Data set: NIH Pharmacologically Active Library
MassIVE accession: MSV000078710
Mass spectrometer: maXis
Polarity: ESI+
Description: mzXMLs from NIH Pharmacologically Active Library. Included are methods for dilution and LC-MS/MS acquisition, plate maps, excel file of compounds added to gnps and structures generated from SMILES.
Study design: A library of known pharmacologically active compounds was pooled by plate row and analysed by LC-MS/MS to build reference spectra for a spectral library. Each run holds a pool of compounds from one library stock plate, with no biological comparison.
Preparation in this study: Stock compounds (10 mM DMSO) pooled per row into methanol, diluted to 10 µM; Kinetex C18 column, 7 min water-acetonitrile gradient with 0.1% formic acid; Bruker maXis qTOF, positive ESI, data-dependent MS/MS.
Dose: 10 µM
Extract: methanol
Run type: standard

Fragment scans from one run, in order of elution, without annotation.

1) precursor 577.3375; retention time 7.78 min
m/e        rel_int
=====================
112.123    225
168.937    352
186.950    184
188.947    233
197.081    180
222.954    180
238.147    213
240.958    999
242.951    479
290.284    201
362.796    188
409.149    725
415.314    233
440.426    197
443.409    205
468.344    180
556.691    188
575.402    205

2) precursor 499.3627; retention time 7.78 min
m/e        rel_int
=====================
95.086     106
101.057    106
105.062    100
133.101    100
135.118    104
137.134    127
175.148    100
178.172    116
201.153    104
205.193    106
217.193    102
233.230    106
368.337    106
412.399    104
497.393    111
497.405    147
497.482    159
499.357    999

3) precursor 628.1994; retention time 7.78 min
m/e        rel_int
=====================
167.052    353
173.089    305
207.029    554
225.040    585
239.294    299
266.995    384
267.048    323
281.050    329
283.048    305
285.006    542
299.059    871
299.103    292
302.046    299
355.069    999
356.060    292
357.076    341
359.026    670
626.406    530

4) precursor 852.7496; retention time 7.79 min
m/e        rel_int
=====================
89.106     252
95.080     266
115.020    366
121.097    252
143.013    999
144.018    357
145.017    257
161.026    233
289.200    257
329.210    514
338.338    409
339.294    228
424.274    228
467.293    228
473.297    238
755.499    500
771.194    238
804.449    233

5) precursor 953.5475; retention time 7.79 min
m/e        rel_int
=====================
121.066    233
143.013    385
147.076    216
149.062    326
163.109    635
213.087    224
397.405    284
537.375    296
563.230    999
564.218    402
564.232    288
564.247    402
619.289    732
620.302    563
675.339    466
676.357    318
677.371    288
731.415    660

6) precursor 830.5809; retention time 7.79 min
m/e        rel_int
=====================
143.018    519
161.013    315
184.881    330
204.080    378
217.155    346
219.169    637
235.104    315
244.149    354
511.714    346
687.336    378
688.480    322
717.436    322
754.466    566
755.497    582
756.487    999
774.531    338
828.844    330
830.575    378

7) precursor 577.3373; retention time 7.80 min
m/e        rel_int
=====================
115.019    200
145.008    185
150.920    232
161.139    228
186.949    218
196.936    196
222.953    475
223.956    196
240.958    999
242.955    214
292.200    189
363.142    193
399.674    189
409.148    856
411.140    182
522.346    182
535.225    203
575.377    282

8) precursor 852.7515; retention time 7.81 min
m/e        rel_int
=====================
96.088     198
110.879    230
117.090    218
143.017    999
144.022    255
145.015    222
175.992    206
187.129    222
270.304    202
329.214    328
330.226    202
332.118    190
337.100    303
338.349    380
556.471    198
675.988    275
755.501    356
808.007    222

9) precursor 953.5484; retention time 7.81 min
m/e        rel_int
=====================
129.095    200
143.017    323
149.056    356
163.055    185
163.109    999
164.114    291
205.123    370
403.467    193
515.418    218
527.291    222
537.389    309
563.229    443
564.225    349
619.294    425
620.284    407
675.349    469
676.351    272
731.415    261

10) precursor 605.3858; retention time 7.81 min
m/e        rel_int
=====================
62.971     295
145.104    235
206.184    271
242.953    217
309.211    259
317.122    241
341.321    253
348.177    295
421.352    253
429.274    235
443.258    295
445.978    247
537.390    999
539.384    289
544.999    217
556.593    217
603.472    223
603.581    271

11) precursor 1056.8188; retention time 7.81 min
m/e        rel_int
=====================
537.393    999
538.396    899
539.394    514
540.395    161
541.394    35

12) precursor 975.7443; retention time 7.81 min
m/e        rel_int
=====================
133.030    227
143.015    838
152.823    246
191.172    232
192.998    227
203.180    436
219.175    294
329.207    469
331.194    232
340.322    294
460.315    246
537.389    303
539.396    251
825.599    232
957.723    549
958.723    327
959.707    331
975.740    999

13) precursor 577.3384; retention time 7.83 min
m/e        rel_int
=====================
108.918    191
109.099    235
115.023    255
133.085    441
140.936    196
143.042    191
168.935    485
170.939    240
187.952    215
215.139    206
217.193    206
240.958    999
242.956    666
363.305    215
409.147    529
410.137    196
574.433    299
575.421    196

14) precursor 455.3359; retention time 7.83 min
m/e        rel_int
=====================
86.046     419
90.917     400
95.085     649
100.097    519
106.056    559
109.097    429
121.100    410
133.108    599
137.129    459
145.942    389
189.154    429
213.155    999
217.152    459
251.178    470
269.239    400
275.040    410
351.039    429
425.267    729

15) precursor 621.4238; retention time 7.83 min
m/e        rel_int
=====================
117.090    203
168.936    390
182.948    223
220.994    227
228.986    235
240.957    682
241.958    345
242.956    999
262.018    227
409.139    467
422.251    207
460.136    203
545.399    227
577.327    524
578.332    357
579.331    540
579.437    215
618.712    223

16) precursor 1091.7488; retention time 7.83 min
m/e        rel_int
=====================
143.009    68
240.958    273
241.028    87
242.956    139
244.943    86
261.248    81
409.142    295
411.145    131
412.146    73
485.294    79
537.386    79
537.398    92
538.395    88
577.330    999
578.331    359
579.078    69
579.333    480
580.340    210

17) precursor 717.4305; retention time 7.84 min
m/e        rel_int
=====================
152.039    244
174.204    239
193.164    244
203.138    272
248.852    202
301.978    197
332.129    197
344.159    225
352.875    225
401.191    216
441.214    295
497.281    999
498.270    356
523.365    197
676.309    286
689.217    277
714.474    403
714.968    263

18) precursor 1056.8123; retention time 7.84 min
m/e        rel_int
=====================
537.393    999
538.397    887
539.395    498
540.397    139
541.395    35

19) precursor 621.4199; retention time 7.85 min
m/e        rel_int
=====================
164.927    167
168.936    366
186.947    188
188.944    227
196.940    157
220.997    165
222.945    358
240.959    999
242.956    448
243.955    270
409.141    386
411.140    500
412.150    165
577.331    402
578.335    227
579.323    515
619.411    170
621.419    708

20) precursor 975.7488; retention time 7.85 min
m/e        rel_int
=====================
111.116    385
123.116    377
143.011    721
161.026    696
163.152    401
172.108    393
177.161    369
215.820    450
243.233    450
329.218    336
346.226    336
445.436    344
461.349    328
515.391    369
537.388    671
539.396    336
957.711    336
958.725    999

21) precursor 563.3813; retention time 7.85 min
m/e        rel_int
=====================
95.091     288
99.116     259
114.092    264
139.141    229
147.108    253
171.118    311
191.185    264
193.103    370
223.025    276
243.118    235
344.041    253
398.227    282
524.463    353
527.590    241
560.294    247
561.338    270
561.403    270
563.376    999

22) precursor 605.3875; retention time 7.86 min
m/e        rel_int
=====================
94.064     249
123.117    209
149.130    199
163.060    313
193.117    209
239.082    249
270.949    244
282.283    214
294.129    249
377.164    268
403.243    298
423.164    214
511.512    283
537.389    999
538.389    472
539.389    229
602.438    219
603.403    278

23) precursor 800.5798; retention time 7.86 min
m/e        rel_int
=====================
329.106    406
331.116    320
352.188    282
437.128    339
459.278    445
459.785    382
509.151    459
537.389    999
543.376    837
543.868    856
544.367    411
544.867    368
677.336    492
679.316    378
749.355    507
750.370    287
751.358    291
752.351    287

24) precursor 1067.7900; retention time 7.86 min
m/e        rel_int
=====================
123.117    324
178.164    234
207.025    250
302.244    255
313.182    547
316.176    250
507.249    345
537.392    771
538.395    632
542.507    260
551.412    324
551.481    266
553.370    999
553.481    244
555.358    367
555.471    234
569.419    260
656.109    276

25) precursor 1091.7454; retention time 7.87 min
m/e        rel_int
=====================
144.022    74
158.971    74
240.959    239
242.957    119
243.957    67
363.692    67
409.146    276
410.144    134
411.141    201
459.282    65
503.821    75
537.397    81
577.331    999
577.611    63
578.331    203
579.332    378
580.331    210
581.330    81

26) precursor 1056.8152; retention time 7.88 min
m/e        rel_int
=====================
537.393    999
538.396    906
539.394    596
540.396    148
541.392    46

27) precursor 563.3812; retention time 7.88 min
m/e        rel_int
=====================
128.032    671
163.111    737
163.147    688
188.148    835
226.963    622
249.041    819
310.255    754
310.311    622
371.246    770
441.964    737
459.376    590
466.262    737
519.334    639
521.382    606
522.364    671
545.426    590
560.363    999
561.515    622

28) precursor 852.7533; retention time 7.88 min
m/e        rel_int
=====================
101.133    340
128.143    260
143.016    999
143.917    266
144.013    239
161.027    691
181.042    234
275.232    223
315.204    255
329.211    691
330.222    218
338.339    547
459.398    239
537.386    335
568.393    229
727.529    229
743.502    218
801.517    218

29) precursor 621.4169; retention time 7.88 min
m/e        rel_int
=====================
124.968    140
168.940    173
178.935    226
185.173    156
222.937    201
224.949    181
240.956    999
242.952    728
331.102    206
409.143    388
410.142    371
411.138    438
456.140    195
577.329    675
578.331    173
579.333    327
580.330    190
621.411    293

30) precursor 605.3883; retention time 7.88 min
m/e        rel_int
=====================
122.101    240
129.091    337
130.151    224
146.108    208
198.206    208
225.018    224
251.970    256
297.251    240
310.307    214
326.117    235
432.294    283
472.333    219
503.334    214
537.395    999
538.395    662
569.391    214
603.418    363
605.389    347
